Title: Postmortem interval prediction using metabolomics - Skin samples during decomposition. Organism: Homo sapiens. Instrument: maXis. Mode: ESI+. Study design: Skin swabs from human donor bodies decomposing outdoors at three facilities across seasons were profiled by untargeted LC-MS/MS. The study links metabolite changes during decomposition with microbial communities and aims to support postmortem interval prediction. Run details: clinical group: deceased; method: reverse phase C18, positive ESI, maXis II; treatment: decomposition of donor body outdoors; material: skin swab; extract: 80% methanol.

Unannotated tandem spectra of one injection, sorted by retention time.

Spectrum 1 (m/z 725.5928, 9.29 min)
{"peakList": {"725.587": 999, "723.574": 582, "307.260": 121, "308.269": 58, "621.442": 56, "723.447": 53, "244.172": 52, "495.381": 52, "722.492": 47, "384.252": 45, "469.361": 44, "722.594": 43, "439.205": 42, "663.446": 42, "680.439": 39, "403.235": 38, "445.356": 37, "447.288": 37}}

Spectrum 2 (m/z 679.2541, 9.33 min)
{"peakList": {"365.129": 999, "337.104": 593, "283.266": 179, "366.136": 163, "338.113": 124, "677.540": 89, "677.459": 88, "337.058": 79, "365.040": 68, "676.562": 63, "676.525": 61, "425.325": 59, "367.145": 55, "338.048": 50, "245.125": 46, "391.239": 46, "243.108": 46, "205.165": 44}}

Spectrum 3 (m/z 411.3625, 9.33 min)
{"peakList": {"411.357": 999, "409.327": 506, "409.348": 490, "147.073": 251, "272.216": 223, "97.101": 220, "119.090": 213, "107.086": 207, "135.106": 197, "217.189": 181, "185.122": 178, "109.100": 159, "141.121": 140, "395.377": 140, "233.228": 121, "245.232": 108, "259.207": 105, "249.237": 102}}

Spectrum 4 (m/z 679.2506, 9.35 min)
{"peakList": {"365.133": 999, "337.103": 380, "366.140": 161, "677.536": 126, "283.262": 113, "337.064": 98, "367.139": 92, "676.611": 83, "338.109": 78, "284.274": 62, "676.516": 49, "677.445": 48}}

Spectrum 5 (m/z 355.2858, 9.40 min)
{"peakList": {"155.111": 999, "222.058": 643, "175.014": 520}}

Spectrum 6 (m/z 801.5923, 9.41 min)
{"peakList": {"801.598": 999, "799.583": 149, "228.198": 88, "798.617": 82, "799.643": 77, "797.646": 75, "798.675": 70, "601.407": 69, "799.535": 65, "263.255": 58, "196.147": 56, "479.307": 55, "97.088": 54, "365.136": 54, "141.104": 53, "799.506": 52, "640.538": 51, "798.530": 51}}

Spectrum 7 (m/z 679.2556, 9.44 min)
{"peakList": {"365.134": 999, "337.104": 514, "677.528": 461, "283.263": 312, "338.111": 264, "366.133": 251, "365.089": 129, "337.042": 126, "676.585": 115, "283.227": 82, "676.547": 75, "676.500": 67, "284.255": 57, "263.229": 52, "675.495": 49, "361.239": 47, "135.120": 45, "384.313": 44}}

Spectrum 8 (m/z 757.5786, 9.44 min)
{"peakList": {"757.576": 999, "227.201": 87, "754.577": 70, "754.494": 68, "412.380": 59, "323.265": 57, "754.669": 55, "175.141": 51, "755.589": 48, "145.102": 47, "307.212": 45, "228.207": 41, "389.237": 36, "412.341": 35, "111.108": 34, "227.176": 33, "343.144": 33, "507.335": 33}}

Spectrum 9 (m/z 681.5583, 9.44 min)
{"peakList": {"681.558": 999, "679.541": 694, "365.135": 612, "337.097": 531, "366.139": 254, "678.528": 138, "261.152": 99, "401.222": 78, "309.278": 69, "284.260": 64, "279.152": 62, "365.058": 58, "318.222": 58, "361.225": 57, "425.302": 57, "338.105": 55, "500.742": 51, "147.112": 49}}

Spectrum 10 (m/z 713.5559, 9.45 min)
{"peakList": {"713.555": 999, "228.208": 114, "563.380": 85, "711.617": 73, "323.250": 73, "657.483": 69, "157.122": 64, "141.097": 60, "159.113": 60, "412.350": 60, "398.265": 54, "621.410": 54, "132.101": 53, "337.097": 51, "384.331": 51, "506.328": 51, "699.479": 50, "235.162": 49}}

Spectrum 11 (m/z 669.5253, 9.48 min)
{"peakList": {"669.522": 999, "667.533": 296, "667.433": 78, "163.110": 62, "336.236": 59, "339.281": 57, "140.099": 55, "393.359": 55, "371.189": 54, "385.200": 54, "175.148": 53, "278.139": 53, "315.159": 53, "234.155": 52, "231.103": 49, "293.167": 49, "323.264": 48, "602.533": 48}}

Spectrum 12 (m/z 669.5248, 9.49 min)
{"peakList": {"669.524": 999, "667.539": 114, "323.233": 81, "667.465": 53, "652.572": 51, "323.255": 48, "283.274": 47, "667.406": 43, "618.313": 41, "501.214": 39, "304.172": 39, "390.284": 39, "535.385": 39, "264.267": 38, "427.380": 38, "369.247": 37, "88.117": 37, "634.578": 37}}

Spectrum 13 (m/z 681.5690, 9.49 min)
{"peakList": {"365.136": 999, "337.105": 723, "679.538": 636, "366.141": 305, "338.106": 219, "367.145": 135, "678.509": 133, "679.439": 72, "115.063": 71, "95.084": 65, "207.128": 65, "401.278": 63, "298.707": 62, "128.049": 58, "345.106": 57, "391.271": 56, "293.219": 55, "365.017": 55}}

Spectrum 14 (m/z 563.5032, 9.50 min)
{"peakList": {"563.511": 999, "193.123": 243, "282.287": 222, "175.151": 219, "433.321": 191, "243.178": 176, "139.100": 173, "199.135": 173, "325.217": 158, "183.171": 155, "243.119": 155, "281.307": 152, "91.051": 149, "189.169": 143, "245.223": 140, "183.151": 131, "349.260": 128, "264.186": 125}}

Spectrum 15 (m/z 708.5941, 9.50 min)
{"peakList": {"227.196": 999, "365.136": 699, "708.588": 548, "228.208": 268, "705.573": 153, "117.091": 135, "366.145": 121, "294.178": 107, "289.213": 79, "347.142": 75, "337.119": 69, "163.073": 66, "233.154": 66, "242.185": 66, "692.591": 65, "640.201": 64, "283.276": 62, "293.211": 59}}

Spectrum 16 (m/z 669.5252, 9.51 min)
{"peakList": {"669.518": 999, "667.505": 99, "667.433": 87, "296.192": 41, "387.194": 41, "667.624": 38, "177.152": 35, "312.244": 35, "130.160": 34, "667.360": 34, "277.153": 33, "139.077": 31, "354.989": 30, "278.259": 29, "241.152": 28, "385.283": 28, "355.039": 27, "666.538": 27}}

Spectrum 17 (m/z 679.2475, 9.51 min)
{"peakList": {"365.132": 999, "337.103": 446, "366.139": 278, "283.267": 177, "337.052": 136, "365.080": 125, "283.249": 116, "366.095": 109, "677.515": 106, "676.583": 100, "284.256": 90, "367.127": 70, "338.098": 64, "83.059": 51, "326.137": 46, "283.172": 44, "319.240": 44, "227.185": 43}}

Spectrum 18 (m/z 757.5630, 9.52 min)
{"peakList": {"757.572": 999, "445.243": 120, "755.574": 115, "228.196": 88, "227.219": 83, "483.361": 80, "266.260": 74, "411.357": 68, "272.159": 65, "183.098": 60, "755.494": 59, "755.639": 57, "299.263": 55, "753.634": 55, "471.283": 54, "327.213": 53, "643.383": 53, "163.149": 52}}

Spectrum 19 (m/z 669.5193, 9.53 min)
{"peakList": {"669.523": 999, "667.551": 43, "666.575": 29, "666.447": 26, "389.244": 24, "413.282": 23, "189.088": 22, "467.353": 20, "96.053": 19, "365.129": 19, "302.283": 17, "651.529": 17, "667.453": 16, "279.192": 16, "527.083": 16, "219.113": 16, "564.477": 16, "385.230": 15}}

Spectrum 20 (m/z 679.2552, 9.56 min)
{"peakList": {"365.134": 999, "337.103": 343, "283.269": 218, "677.536": 210, "283.241": 122, "676.606": 106, "366.141": 106, "338.100": 98, "379.242": 94, "677.452": 63, "367.143": 59, "365.030": 56, "284.262": 48, "361.233": 47, "297.158": 42}}

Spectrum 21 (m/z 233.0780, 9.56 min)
{"peakList": {"233.075": 999, "174.093": 249, "190.897": 218, "186.093": 144}}

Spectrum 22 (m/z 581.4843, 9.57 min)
{"peakList": {"581.480": 999, "281.244": 867, "123.120": 235, "263.236": 220, "211.169": 198, "411.356": 184, "563.500": 179, "97.104": 166, "271.267": 166, "299.219": 159, "161.139": 154, "109.089": 147, "245.233": 147, "562.520": 147, "135.078": 142, "299.263": 140, "163.146": 137, "197.156": 135}}

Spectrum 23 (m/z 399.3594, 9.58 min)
{"peakList": {"399.358": 999, "325.276": 86, "381.334": 86, "97.057": 83, "203.134": 75, "339.342": 75, "303.303": 72, "97.039": 68, "110.057": 64, "123.078": 62, "109.073": 61, "205.200": 60, "339.162": 56, "259.204": 52, "215.175": 49, "326.313": 49, "147.115": 47, "201.157": 47}}

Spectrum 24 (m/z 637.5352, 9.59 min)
{"peakList": {"637.533": 999, "635.520": 347, "617.511": 224, "297.242": 119, "279.226": 105, "399.312": 95, "353.264": 88, "231.205": 85, "284.213": 79, "183.122": 74, "428.339": 73, "583.468": 69, "243.152": 66, "634.466": 64, "635.359": 64, "207.206": 63, "261.229": 63, "261.208": 62}}

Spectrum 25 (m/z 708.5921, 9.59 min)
{"peakList": {"365.131": 999, "366.106": 228, "227.194": 140, "117.083": 136, "365.025": 124, "233.174": 123, "349.257": 113, "706.570": 99, "115.075": 95, "231.156": 95, "437.305": 92, "689.596": 92, "444.373": 91, "175.108": 90, "311.285": 90, "706.661": 88, "228.183": 80, "388.240": 77}}

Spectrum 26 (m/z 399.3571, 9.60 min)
{"peakList": {"399.361": 999, "397.367": 162, "397.344": 160, "173.127": 144, "219.179": 132, "397.208": 119, "199.073": 118, "97.067": 116, "109.073": 103, "262.255": 103, "342.315": 100, "217.151": 98, "121.096": 89, "199.032": 87, "213.146": 87, "222.221": 84, "207.219": 77, "381.349": 73}}

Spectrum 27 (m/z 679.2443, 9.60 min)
{"peakList": {"365.135": 999, "337.106": 682, "366.140": 343, "283.264": 291, "677.529": 176, "284.273": 107, "337.053": 96, "677.456": 94, "676.619": 74, "338.116": 65, "676.570": 59, "365.190": 55, "645.433": 53, "85.075": 50, "405.290": 49, "322.284": 47, "289.141": 46, "423.349": 46}}

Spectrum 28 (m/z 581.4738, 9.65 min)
{"peakList": {"581.476": 999, "262.253": 279, "562.509": 139, "563.519": 86, "280.268": 68, "579.516": 61, "80.948": 49, "261.138": 46, "579.452": 45, "157.098": 40, "562.444": 38, "544.487": 38, "352.273": 36, "497.331": 36, "217.158": 34, "327.191": 34, "563.442": 34, "265.154": 34}}

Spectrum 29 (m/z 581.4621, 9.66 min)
{"peakList": {"280.260": 999, "262.254": 911, "227.200": 860, "565.570": 860, "111.079": 822, "204.794": 771, "251.247": 733, "299.195": 733, "300.271": 733, "281.260": 696, "125.097": 670, "263.261": 670, "563.514": 607, "412.379": 594, "544.536": 594, "262.233": 569, "578.473": 544, "549.839": 531}}

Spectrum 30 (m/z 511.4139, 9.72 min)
{"peakList": {"511.413": 999, "227.135": 338, "379.159": 159, "95.087": 145, "282.270": 133, "509.456": 124, "421.336": 117, "490.382": 102, "227.106": 97, "227.227": 97, "367.141": 90, "380.752": 90, "207.120": 88, "260.239": 88, "445.287": 71, "403.308": 59, "246.809": 55}}

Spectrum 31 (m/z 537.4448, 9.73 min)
{"peakList": {"537.444": 999, "227.109": 85, "438.811": 80, "535.372": 80, "489.785": 79, "251.122": 76, "367.344": 68, "133.108": 62, "490.787": 62, "507.803": 53, "408.780": 51, "385.333": 49, "535.554": 49, "229.190": 46, "318.798": 42, "318.834": 34, "282.266": 26, "420.141": 20}}

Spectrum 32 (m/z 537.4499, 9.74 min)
{"peakList": {"537.447": 999, "262.254": 125, "489.790": 108, "297.219": 94, "318.780": 83, "368.375": 77, "237.289": 71, "341.123": 71, "534.823": 71, "307.806": 69, "491.736": 69, "535.294": 66, "283.280": 60, "489.745": 57, "193.153": 55, "235.206": 54, "237.054": 54, "190.881": 49}}

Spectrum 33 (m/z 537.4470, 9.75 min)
{"peakList": {"537.452": 999, "95.050": 74, "366.102": 71, "262.240": 59, "382.393": 55, "93.074": 52, "489.812": 52, "165.109": 51, "225.161": 40, "303.156": 40, "354.818": 40, "409.795": 36, "283.277": 35, "438.375": 33, "521.374": 30, "520.131": 18}}

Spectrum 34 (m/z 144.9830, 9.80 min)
{"peakList": {"144.986": 999, "121.967": 578, "114.956": 200, "103.952": 166, "121.931": 154, "119.970": 148}}

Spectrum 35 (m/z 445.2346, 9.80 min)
{"peakList": {"445.239": 999, "443.325": 367, "259.031": 221, "177.019": 184, "277.036": 170, "315.103": 160, "443.373": 156, "315.085": 139, "426.350": 126, "430.304": 126, "389.171": 102, "179.069": 78, "440.806": 78}}

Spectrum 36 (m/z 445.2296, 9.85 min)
{"peakList": {"445.225": 999, "443.324": 300, "372.221": 134, "95.050": 126, "259.034": 107, "323.141": 91, "290.112": 87, "315.100": 81, "389.169": 81, "316.082": 77, "443.266": 77, "384.372": 65, "371.155": 63, "374.282": 34}}

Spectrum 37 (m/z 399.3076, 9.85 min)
{"peakList": {"399.311": 999, "397.298": 142, "248.223": 140, "397.381": 134, "111.112": 114, "175.154": 102}}

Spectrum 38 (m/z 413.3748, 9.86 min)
{"peakList": {"413.370": 999, "97.065": 170, "109.066": 101, "95.090": 66, "255.210": 44, "217.155": 34, "328.302": 34, "411.355": 33, "227.185": 33, "343.279": 30, "135.117": 29, "213.142": 27, "163.101": 26, "207.185": 23, "395.254": 23, "177.117": 23, "215.180": 22, "91.050": 21}}

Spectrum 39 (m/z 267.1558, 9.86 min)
{"peakList": {"251.136": 999, "139.146": 945, "249.146": 636}}

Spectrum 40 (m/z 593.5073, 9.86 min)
{"peakList": {"593.503": 999, "591.498": 215, "214.127": 134, "90.057": 122, "591.411": 104, "247.138": 98, "321.249": 86, "254.256": 76, "191.113": 72, "387.312": 72, "355.283": 70, "448.318": 68, "319.233": 66, "434.247": 64, "573.569": 64, "590.391": 58, "352.217": 54, "235.215": 52}}

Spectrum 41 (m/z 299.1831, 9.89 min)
{"peakList": {"299.180": 999, "141.123": 144, "297.121": 144}}

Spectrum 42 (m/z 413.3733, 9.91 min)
{"peakList": {"413.373": 999, "98.068": 337, "235.227": 243, "215.159": 230, "241.202": 230, "177.112": 218, "343.294": 210, "173.134": 206, "173.107": 177, "260.134": 177, "218.900": 160, "394.403": 156, "348.824": 152, "296.956": 144, "409.801": 140, "365.922": 123, "411.292": 107, "315.305": 86}}

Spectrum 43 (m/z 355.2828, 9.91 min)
{"peakList": {"256.092": 999, "90.976": 780, "217.930": 411, "341.061": 370}}

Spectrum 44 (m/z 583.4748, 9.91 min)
{"peakList": {"581.463": 999, "354.269": 238, "312.922": 231, "252.872": 196, "182.901": 175, "337.129": 172, "580.457": 172, "581.282": 168, "267.135": 161, "249.911": 144, "242.855": 137, "250.867": 137, "327.831": 123, "216.931": 102, "227.954": 102, "362.892": 91, "580.521": 91, "581.325": 88}}

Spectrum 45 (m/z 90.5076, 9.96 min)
{"peakList": {"87.005": 999, "88.003": 147}}

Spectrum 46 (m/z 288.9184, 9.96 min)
{"peakList": {"282.887": 999, "283.886": 637, "226.889": 468, "246.856": 265, "172.863": 220, "284.871": 211, "219.890": 185, "255.912": 171, "163.078": 148, "254.878": 143, "235.878": 140, "234.857": 134, "223.868": 131, "190.859": 128, "220.922": 128, "265.963": 126, "243.975": 123, "258.861": 123}}

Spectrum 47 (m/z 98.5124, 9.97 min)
{"peakList": {"87.002": 999, "77.998": 595, "91.963": 470, "88.004": 367}}

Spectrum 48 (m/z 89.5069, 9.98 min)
{"peakList": {"87.005": 999, "87.501": 134, "88.000": 109}}

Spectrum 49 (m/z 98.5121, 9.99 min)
{"peakList": {"87.001": 999, "92.945": 396, "90.941": 330}}

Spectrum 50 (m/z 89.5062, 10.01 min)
{"peakList": {"87.003": 999, "77.987": 131, "77.999": 100, "88.003": 81, "81.917": 78}}
